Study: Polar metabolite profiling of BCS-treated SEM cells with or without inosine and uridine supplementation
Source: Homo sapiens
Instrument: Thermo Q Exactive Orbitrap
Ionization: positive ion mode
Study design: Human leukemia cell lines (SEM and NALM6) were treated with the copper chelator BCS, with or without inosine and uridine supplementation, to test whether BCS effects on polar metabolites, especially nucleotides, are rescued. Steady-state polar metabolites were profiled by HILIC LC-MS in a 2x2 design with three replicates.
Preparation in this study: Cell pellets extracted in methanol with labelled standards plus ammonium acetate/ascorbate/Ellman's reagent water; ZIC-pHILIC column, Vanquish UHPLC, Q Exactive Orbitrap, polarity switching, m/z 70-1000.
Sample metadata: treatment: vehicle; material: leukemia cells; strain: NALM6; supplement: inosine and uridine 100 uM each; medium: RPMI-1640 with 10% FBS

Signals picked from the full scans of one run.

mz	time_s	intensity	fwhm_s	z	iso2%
441.131	460	6.1e5	14	-	-
505.048	460	5.2e5	10	-	-
721.505	460	4.2e5	107	-	-
79.006	460	3.0e5	8	-	-
159.076	460	3.0e5	10	-	-
103.058	461	4.4e5	23	-	-
79.450	461	2.8e5	14	-	-
431.147	462	6.3e5	11	-	-
181.038	462	5.6e5	10	-	-
178.123	462	5.2e5	21	-	-
291.068	462	4.9e5	16	-	-
124.997	462	3.8e5	21	-	-
116.068	462	2.5e5	14	-	-
283.049	463	9.6e5	15	-	-
78.067	463	9.5e5	13	-	-
552.060	463	5.8e5	14	-	-
603.066	463	5.8e5	7	-	-
405.208	463	4.9e5	18	-	-
605.062	463	4.8e5	15	-	-
607.060	463	4.6e5	13	-	-
247.092	463	4.0e5	15	-	-
312.092	463	3.8e5	18	-	-
202.035	463	3.3e5	10	-	-
664.056	463	3.2e5	9	-	-
79.228	463	3.2e5	14	-	-
722.507	463	3.0e5	20	-	-
129.102	463	2.6e5	7	-	-
707.074	464	9.7e5	16	-	-
355.068	464	9.1e5	22	-	-
287.043	464	8.3e5	18	-	-
495.062	464	8.2e5	13	-	-
115.039	464	6.1e5	17	-	-
660.062	464	5.6e5	15	-	-
293.085	464	5.5e5	18	-	-
128.034	464	5.3e5	22	-	-
199.060	464	5.0e5	9	-	-
142.050	464	4.4e5	11	-	-
382.134	464	4.3e5	14	-	-
309.129	464	4.2e5	7	-	-
368.118	464	4.0e5	10	-	-
